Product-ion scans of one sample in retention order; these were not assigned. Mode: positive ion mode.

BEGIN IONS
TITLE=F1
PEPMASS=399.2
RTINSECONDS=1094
399.2 100
397.3 16
399.3 14
288.0 14
271.2 12
382.9 12
323.3 11
192.9 11
329.2 9
242.6 9
311.3 9
396.3 9
173.1 9
232.7 9
END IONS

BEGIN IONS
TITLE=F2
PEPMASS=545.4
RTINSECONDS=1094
545.4 100
479.1 11
487.3 8
275.6 7
542.5 7
139.9 7
223.1 7
495.5 6
293.1 6
464.5 6
226.9 6
532.4 6
302.9 6
501.4 6
END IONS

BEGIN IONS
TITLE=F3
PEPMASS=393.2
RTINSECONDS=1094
393.2 100
45.5 9
81.2 9
390.3 8
166.2 7
293.2 7
338.8 7
200.2 6
359.7 6
51.2 6
254.6 6
83.6 6
308.6 6
345.2 6
END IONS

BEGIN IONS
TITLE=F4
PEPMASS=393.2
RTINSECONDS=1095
393.2 100
393.1 8
155.2 7
111.0 6
154.1 6
393.3 6
266.9 6
355.7 6
159.0 5
393.4 5
152.2 5
355.3 5
393.1 5
229.8 5
END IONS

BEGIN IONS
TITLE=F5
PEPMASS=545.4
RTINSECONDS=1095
545.4 100
543.3 9
487.1 7
184.9 7
397.3 7
425.6 7
266.0 6
123.0 6
399.2 6
411.1 6
527.3 6
159.0 6
369.3 6
98.3 5
END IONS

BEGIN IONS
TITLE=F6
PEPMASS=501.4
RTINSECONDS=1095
501.4 100
226.9 30
362.9 15
501.5 10
156.1 8
346.6 8
403.3 7
467.4 7
499.8 7
159.1 7
244.5 7
294.9 6
294.0 6
294.9 6
END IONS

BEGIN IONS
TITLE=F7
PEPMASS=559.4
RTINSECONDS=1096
559.4 100
559.5 10
203.1 10
346.3 9
455.3 9
396.4 9
556.4 9
521.3 9
396.1 8
555.8 8
420.9 8
556.6 8
559.5 8
294.2 7
END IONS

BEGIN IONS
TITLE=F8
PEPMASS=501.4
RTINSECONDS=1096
501.4 100
227.0 18
499.4 14
362.9 8
193.1 8
430.9 8
468.3 7
60.6 6
351.2 6
297.0 6
94.8 6
186.0 6
228.0 6
311.7 6
END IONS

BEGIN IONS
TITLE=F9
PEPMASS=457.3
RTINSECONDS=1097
457.4 100
455.3 11
455.3 8
448.2 7
319.0 7
454.3 7
219.1 7
437.4 6
454.9 6
450.5 6
228.2 5
373.2 5
381.8 5
361.3 5
END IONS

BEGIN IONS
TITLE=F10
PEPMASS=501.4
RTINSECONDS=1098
501.4 100
227.0 25
499.4 13
362.9 6
501.0 5
273.0 5
317.9 5
388.9 5
436.9 5
337.3 5
182.2 4
294.9 4
246.1 4
485.4 4
END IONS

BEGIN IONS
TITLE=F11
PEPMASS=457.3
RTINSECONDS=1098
457.3 100
455.3 20
352.9 7
453.3 6
366.5 6
311.8 6
455.2 6
283.7 6
375.2 6
298.9 5
421.2 5
454.7 5
343.6 5
438.4 5
END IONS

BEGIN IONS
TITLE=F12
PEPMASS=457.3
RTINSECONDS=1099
457.4 100
455.3 12
214.8 5
167.3 4
457.1 4
454.3 4
455.4 4
124.0 4
163.4 4
403.3 4
438.4 4
68.2 4
398.3 4
455.3 4
END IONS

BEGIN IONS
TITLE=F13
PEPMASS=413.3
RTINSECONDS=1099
413.3 100
371.2 12
410.2 7
130.0 7
313.7 5
345.7 5
387.9 5
165.1 5
191.0 5
188.0 4
315.2 4
372.2 4
394.4 4
278.6 4
END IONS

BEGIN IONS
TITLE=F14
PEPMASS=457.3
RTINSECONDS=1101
457.4 100
455.3 27
454.9 6
443.2 6
305.1 6
204.1 5
429.9 5
238.5 5
247.1 5
333.4 5
388.2 5
438.4 4
349.3 4
455.4 4
END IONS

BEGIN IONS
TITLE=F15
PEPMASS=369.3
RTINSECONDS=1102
369.3 100
329.2 8
264.6 5
356.1 5
369.2 5
129.1 5
106.7 5
338.9 5
133.0 4
268.4 4
213.6 4
354.6 4
301.1 4
283.3 4
END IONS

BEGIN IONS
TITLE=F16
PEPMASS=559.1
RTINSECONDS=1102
559.4 100
559.1 88
557.4 9
427.3 9
419.9 8
424.2 7
173.1 7
182.5 6
216.9 6
356.0 6
542.1 6
557.4 6
230.9 6
376.9 6
END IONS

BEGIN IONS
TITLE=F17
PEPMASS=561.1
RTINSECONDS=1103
559.1 100
559.4 60
561.1 36
561.4 11
174.0 10
174.1 8
227.0 7
243.2 7
280.4 7
496.3 7
277.2 6
559.5 6
561.3 6
259.1 6
END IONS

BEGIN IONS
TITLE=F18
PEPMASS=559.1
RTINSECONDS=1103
559.1 100
559.4 66
250.1 10
557.4 9
517.3 8
424.0 8
557.0 7
351.7 7
526.3 7
427.5 7
555.9 7
276.9 7
427.1 7
557.1 7
END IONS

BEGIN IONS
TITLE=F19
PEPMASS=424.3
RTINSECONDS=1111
266.1 100
421.2 87
221.3 62
259.0 60
358.2 57
419.4 57
424.4 56
163.0 55
99.3 53
184.1 52
266.0 51
357.1 51
372.3 51
337.1 49
END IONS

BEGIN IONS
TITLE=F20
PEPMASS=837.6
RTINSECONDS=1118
837.6 100
227.0 62
566.9 24
634.9 20
277.7 13
68.0 12
688.9 12
362.9 12
160.0 11
702.9 11
155.8 11
337.1 11
185.1 10
252.9 10
END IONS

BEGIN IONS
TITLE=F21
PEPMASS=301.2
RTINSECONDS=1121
301.2 100
301.1 13
286.3 8
283.2 7
277.7 7
185.3 7
121.1 7
265.9 6
258.3 6
71.6 5
210.9 5
159.8 5
243.5 5
271.1 5
END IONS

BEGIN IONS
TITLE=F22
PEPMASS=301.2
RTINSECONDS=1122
301.2 100
301.1 25
228.7 5
105.8 4
281.3 4
123.8 4
299.2 4
176.8 4
129.5 4
222.2 4
140.7 4
184.9 4
154.0 3
189.4 3
END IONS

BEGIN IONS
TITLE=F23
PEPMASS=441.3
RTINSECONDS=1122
441.3 100
439.4 14
438.4 13
421.3 10
334.2 9
422.4 7
159.6 7
208.9 6
305.2 6
439.2 6
420.4 6
270.0 6
348.3 6
224.7 5
END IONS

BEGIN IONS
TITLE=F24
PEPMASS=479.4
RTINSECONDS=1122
479.4 100
462.4 37
461.4 31
250.2 31
441.3 30
421.4 30
321.3 19
217.1 19
266.2 17
125.1 15
391.3 14
221.2 14
123.8 13
256.2 11
END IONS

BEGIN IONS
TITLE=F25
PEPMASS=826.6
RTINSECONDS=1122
441.3 100
266.2 57
408.3 53
250.2 49
442.3 25
371.2 22
221.2 21
337.1 17
823.5 17
251.2 16
315.2 12
362.3 12
823.7 12
220.2 11
END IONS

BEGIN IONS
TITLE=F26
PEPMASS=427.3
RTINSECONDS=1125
427.3 100
227.0 36
159.0 17
58.5 11
132.4 10
50.0 10
311.3 10
359.2 9
237.2 9
184.9 9
427.2 9
243.0 8
173.1 8
222.1 8
END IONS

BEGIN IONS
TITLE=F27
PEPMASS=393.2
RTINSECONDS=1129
393.2 100
391.3 10
197.3 7
208.6 7
217.1 6
361.2 6
258.2 5
324.6 5
314.5 5
393.3 5
212.0 5
308.9 5
391.2 5
191.8 5
END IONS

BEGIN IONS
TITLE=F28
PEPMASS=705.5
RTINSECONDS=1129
705.5 100
227.0 39
430.9 27
159.0 14
189.1 12
362.9 12
208.6 11
498.9 10
183.0 9
561.4 9
590.5 9
703.6 9
237.1 9
243.9 8
END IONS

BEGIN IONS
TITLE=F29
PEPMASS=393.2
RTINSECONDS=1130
393.2 100
393.1 10
332.1 6
393.3 6
323.1 6
345.0 6
159.1 5
172.1 5
173.1 5
298.2 5
88.4 5
145.0 5
348.0 5
265.7 5
END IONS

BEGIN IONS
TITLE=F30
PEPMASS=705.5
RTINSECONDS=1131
705.5 100
226.9 36
159.0 24
362.9 18
301.2 13
294.9 12
498.9 12
703.5 11
573.2 10
705.2 9
437.2 8
430.9 8
68.8 8
94.8 8
END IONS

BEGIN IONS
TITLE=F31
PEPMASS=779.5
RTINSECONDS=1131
779.5 100
226.9 19
365.1 13
217.1 9
434.4 9
641.2 8
369.2 8
674.1 8
716.4 7
305.0 7
430.1 7
418.9 7
444.9 7
578.8 7
END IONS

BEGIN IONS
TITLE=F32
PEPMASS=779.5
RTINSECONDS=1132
779.5 100
227.0 26
779.7 11
777.6 11
383.3 10
159.0 10
771.6 9
353.9 9
261.1 8
133.1 8
218.1 8
399.2 8
432.9 8
573.2 8
END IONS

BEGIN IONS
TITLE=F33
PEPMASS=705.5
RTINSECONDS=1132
705.5 100
227.0 41
430.9 24
362.9 15
566.9 12
301.2 11
317.9 11
498.9 10
159.0 10
228.0 9
671.0 9
247.1 9
266.0 9
551.1 9
END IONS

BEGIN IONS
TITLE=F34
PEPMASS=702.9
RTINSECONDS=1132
226.9 100
430.9 91
159.0 47
702.5 39
362.9 39
699.6 34
498.9 29
699.4 28
60.7 26
186.1 26
469.9 26
363.9 24
432.9 24
561.5 24
END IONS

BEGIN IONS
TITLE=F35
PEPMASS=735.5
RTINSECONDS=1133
735.5 100
227.0 9
266.0 9
498.9 8
733.7 7
261.1 7
602.8 6
162.9 6
217.1 6
450.8 6
735.7 6
216.9 6
307.1 6
385.2 6
END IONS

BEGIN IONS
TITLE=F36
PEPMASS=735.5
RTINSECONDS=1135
735.5 100
226.9 15
159.0 7
311.1 6
430.9 6
465.2 6
634.9 6
223.1 6
301.0 6
378.3 6
402.3 6
362.9 5
566.9 5
211.1 5
END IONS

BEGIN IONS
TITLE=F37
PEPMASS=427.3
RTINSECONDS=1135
427.3 100
227.0 28
159.0 17
97.5 15
262.6 14
105.0 13
222.4 12
385.3 12
427.2 11
357.2 11
125.6 10
242.9 10
425.3 10
424.6 10
END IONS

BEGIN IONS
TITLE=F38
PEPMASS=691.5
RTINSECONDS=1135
691.5 100
227.0 7
304.2 7
396.4 7
217.1 7
554.3 7
691.6 7
130.0 7
302.9 7
329.2 7
173.1 6
543.3 6
543.3 6
553.3 6
END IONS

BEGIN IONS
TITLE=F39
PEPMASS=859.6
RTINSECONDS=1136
441.3 100
227.0 47
442.3 35
443.3 11
460.3 7
515.2 7
444.3 7
169.1 7
443.4 7
430.9 7
455.3 7
652.9 7
721.9 7
157.1 6
END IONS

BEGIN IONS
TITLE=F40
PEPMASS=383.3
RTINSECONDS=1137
383.3 100
331.8 6
130.0 6
184.1 6
381.2 6
173.1 6
190.2 6
243.9 6
217.1 6
47.1 5
79.3 5
343.0 5
381.3 5
338.3 5
END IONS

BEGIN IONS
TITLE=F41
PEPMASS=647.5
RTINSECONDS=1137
647.5 100
226.9 18
647.6 13
321.2 9
294.3 9
71.1 9
316.9 9
612.4 9
267.1 8
591.3 8
146.9 8
197.1 8
235.0 8
515.4 8
END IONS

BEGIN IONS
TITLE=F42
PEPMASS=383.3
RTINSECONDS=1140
383.3 100
51.8 9
202.6 9
287.1 8
181.9 8
142.3 8
383.2 8
247.1 8
381.4 8
383.5 8
116.1 7
233.1 7
194.1 7
251.1 6
END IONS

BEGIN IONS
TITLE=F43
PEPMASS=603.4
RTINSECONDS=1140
603.4 100
173.1 16
185.4 7
285.3 6
329.3 6
358.8 6
603.6 6
600.9 6
601.3 6
156.1 6
370.4 6
553.4 6
185.1 6
337.1 6
END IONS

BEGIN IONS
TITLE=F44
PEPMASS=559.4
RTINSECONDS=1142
559.4 100
559.3 16
301.1 12
130.1 11
559.2 11
148.2 11
469.3 10
559.5 10
279.2 10
427.9 10
519.0 10
227.0 9
285.0 9
486.8 9
END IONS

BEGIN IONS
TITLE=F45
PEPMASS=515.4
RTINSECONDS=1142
515.4 100
513.4 10
226.9 10
478.4 10
133.0 9
407.3 9
497.5 9
268.1 9
160.0 8
311.9 8
206.9 7
446.9 7
455.0 7
220.9 7
END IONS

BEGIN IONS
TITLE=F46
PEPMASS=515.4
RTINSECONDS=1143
515.4 100
495.4 11
143.2 9
176.0 8
339.2 8
214.1 8
226.1 8
512.3 8
243.9 8
388.7 8
479.2 8
250.3 8
98.7 8
247.1 8
END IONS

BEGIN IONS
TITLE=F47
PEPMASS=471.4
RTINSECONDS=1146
471.4 100
469.3 21
201.0 10
471.1 8
266.0 7
469.3 7
343.2 7
469.4 7
441.9 6
394.8 5
417.3 5
327.3 5
269.0 5
374.8 5
END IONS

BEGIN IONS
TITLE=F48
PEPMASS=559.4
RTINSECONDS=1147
559.4 100
559.5 3
515.5 3
449.1 3
493.4 3
559.6 3
559.6 3
491.5 3
349.0 3
146.3 2
451.8 2
217.1 2
302.9 2
133.0 2
END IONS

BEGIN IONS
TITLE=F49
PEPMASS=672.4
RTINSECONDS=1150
672.4 100
245.9 11
316.3 11
670.6 10
311.9 10
218.1 10
379.2 10
489.3 10
536.4 10
226.5 9
159.0 9
254.5 9
255.2 9
339.3 9
END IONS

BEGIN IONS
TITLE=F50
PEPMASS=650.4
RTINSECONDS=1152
650.4 100
647.4 39
294.9 20
227.0 19
217.1 18
648.4 16
647.5 14
650.7 14
337.1 12
235.1 12
378.9 11
538.4 11
184.9 11
441.3 11
END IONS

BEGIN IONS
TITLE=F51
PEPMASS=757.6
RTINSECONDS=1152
339.3 100
340.3 31
441.3 20
341.3 13
159.0 11
692.8 11
442.3 11
160.4 10
755.6 10
358.9 10
156.8 9
671.4 9
151.1 9
509.0 9
END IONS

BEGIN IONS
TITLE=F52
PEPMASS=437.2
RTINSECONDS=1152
437.2 100
320.9 31
137.3 22
299.3 20
435.3 20
301.2 19
365.3 19
176.0 18
421.4 18
56.9 17
355.0 17
383.0 17
173.0 17
184.9 17
END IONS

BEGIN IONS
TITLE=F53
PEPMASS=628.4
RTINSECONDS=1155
628.4 100
227.0 17
604.4 9
511.4 7
102.3 7
133.1 7
341.0 7
203.2 7
422.9 7
491.3 6
443.7 6
224.0 6
315.2 6
337.1 6
END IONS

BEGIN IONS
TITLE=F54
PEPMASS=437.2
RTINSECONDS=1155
437.2 100
251.0 24
435.2 21
162.1 18
227.0 17
251.1 17
389.2 17
315.2 16
382.4 16
421.4 16
435.3 16
437.3 16
165.1 15
233.0 15
END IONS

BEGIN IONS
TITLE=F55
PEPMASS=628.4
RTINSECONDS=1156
628.4 100
628.6 7
298.2 6
244.2 6
628.7 5
626.7 5
362.9 5
234.5 5
625.6 5
441.3 5
626.6 5
628.0 5
473.1 5
499.4 5
END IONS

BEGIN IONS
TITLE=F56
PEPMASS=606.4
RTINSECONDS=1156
606.4 100
173.1 26
603.4 25
604.4 25
474.9 23
469.9 17
606.5 17
603.4 12
265.2 12
603.9 11
355.3 11
467.4 10
569.8 10
272.7 10
END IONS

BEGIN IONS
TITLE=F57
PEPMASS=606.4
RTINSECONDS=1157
606.4 100
402.0 9
266.0 9
227.0 8
401.9 8
555.0 6
224.4 6
603.4 6
405.6 6
130.0 5
320.8 5
109.3 5
222.1 5
542.7 5
END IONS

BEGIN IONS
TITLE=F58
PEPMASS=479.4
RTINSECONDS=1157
479.4 100
441.3 45
461.4 28
462.4 15
421.4 13
479.3 13
225.1 10
304.9 10
322.3 10
321.3 9
477.3 9
442.3 8
437.1 8
197.1 7
END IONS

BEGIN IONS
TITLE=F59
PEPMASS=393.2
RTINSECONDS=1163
393.2 100
393.3 8
237.1 8
240.3 6
245.9 6
393.3 6
226.9 6
333.2 6
351.4 6
218.9 6
282.1 5
392.9 5
389.4 5
391.3 5
END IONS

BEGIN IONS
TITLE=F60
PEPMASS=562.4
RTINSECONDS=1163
562.4 100
559.4 18
226.9 15
560.4 11
362.9 11
159.0 10
562.5 10
430.9 8
559.4 7
228.0 7
560.5 7
559.6 7
463.4 5
515.4 5
END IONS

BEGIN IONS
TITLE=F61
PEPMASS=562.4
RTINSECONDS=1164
562.4 100
430.9 15
227.0 11
559.4 11
159.0 9
357.1 6
551.9 6
560.5 6
557.7 5
252.0 5
293.1 5
474.1 5
526.3 5
450.4 5
END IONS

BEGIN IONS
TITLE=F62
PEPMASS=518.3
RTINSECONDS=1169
518.3 100
477.3 15
516.4 15
159.0 14
515.4 11
144.6 11
243.9 11
451.2 11
518.7 9
301.1 9
226.9 9
228.0 9
317.2 9
349.2 9
END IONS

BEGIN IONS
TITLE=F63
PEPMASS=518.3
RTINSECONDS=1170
518.3 100
227.0 9
508.0 9
516.4 8
515.4 7
515.4 7
243.9 6
69.4 5
518.7 5
381.3 4
497.3 4
245.0 4
144.1 4
203.0 4
END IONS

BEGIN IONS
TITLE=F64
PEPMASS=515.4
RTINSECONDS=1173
513.4 100
515.3 96
379.9 86
495.4 48
227.0 46
362.9 40
515.4 39
375.3 38
416.3 37
477.3 35
254.2 33
161.0 33
188.1 31
108.0 30
END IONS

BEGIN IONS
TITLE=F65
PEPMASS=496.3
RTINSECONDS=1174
496.3 100
227.0 22
159.0 10
362.9 7
294.9 7
430.9 6
485.8 4
80.4 4
494.6 4
153.5 4
496.5 3
496.4 3
135.0 3
431.9 3
END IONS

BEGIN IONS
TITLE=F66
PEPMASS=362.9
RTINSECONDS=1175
227.0 100
159.0 60
88.5 11
294.9 10
363.2 9
363.2 9
146.1 9
201.0 8
363.3 8
130.0 8
291.2 7
81.2 7
360.1 7
361.2 7
END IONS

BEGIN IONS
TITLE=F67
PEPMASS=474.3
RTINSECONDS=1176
474.3 100
201.0 11
472.3 11
71.2 10
405.2 8
474.4 8
471.3 8
442.9 7
296.2 7
367.2 7
227.0 7
268.0 7
318.3 7
351.2 7
END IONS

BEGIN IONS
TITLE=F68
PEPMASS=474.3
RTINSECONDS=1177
474.3 100
471.3 13
337.1 11
472.3 8
351.2 8
421.4 8
472.4 7
376.4 7
271.0 7
463.2 7
397.8 7
319.3 6
415.4 6
196.4 6
END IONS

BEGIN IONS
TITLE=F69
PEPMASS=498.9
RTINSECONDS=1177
496.3 100
227.0 69
496.8 29
497.3 18
159.0 15
362.9 14
294.9 11
430.9 8
213.1 7
468.3 7
496.9 7
172.1 6
199.0 6
496.5 6
END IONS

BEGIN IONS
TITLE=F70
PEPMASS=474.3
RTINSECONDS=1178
474.3 100
471.3 20
197.0 10
134.0 8
135.0 8
184.2 8
225.1 8
463.3 8
168.5 7
471.2 7
351.2 7
375.3 7
404.8 7
103.7 7
END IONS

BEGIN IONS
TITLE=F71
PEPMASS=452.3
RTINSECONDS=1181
452.3 100
317.9 13
173.1 10
137.1 9
449.3 9
91.3 9
338.8 9
271.0 8
122.1 8
286.2 8
322.3 8
314.1 8
382.3 8
387.3 7
END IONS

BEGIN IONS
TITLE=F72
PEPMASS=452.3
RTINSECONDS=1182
452.3 100
159.0 14
452.4 12
227.0 9
130.0 6
274.1 6
396.4 6
371.2 5
332.6 5
381.3 5
319.9 5
337.1 5
382.3 4
395.3 4
END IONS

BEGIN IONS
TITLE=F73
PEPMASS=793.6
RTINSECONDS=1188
793.6 100
226.9 24
791.7 14
793.7 13
793.2 12
749.0 11
790.7 11
505.2 10
774.7 10
244.0 10
325.7 9
228.0 9
174.9 9
297.3 9
END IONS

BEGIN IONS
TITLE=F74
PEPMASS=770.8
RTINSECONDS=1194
227.0 100
498.9 38
566.9 37
634.9 36
430.9 34
159.0 34
362.9 23
702.9 21
294.9 13
702.8 13
294.1 11
567.9 11
145.4 11
132.4 10
END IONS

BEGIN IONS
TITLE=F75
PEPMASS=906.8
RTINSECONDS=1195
227.0 100
159.0 26
634.9 25
362.9 21
702.9 20
770.9 16
430.9 15
838.8 15
772.9 15
294.9 14
228.0 13
106.7 10
266.0 9
771.9 9
END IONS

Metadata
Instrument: maXis
Sample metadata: run type: blank
Project: Lichen isolates
MassIVE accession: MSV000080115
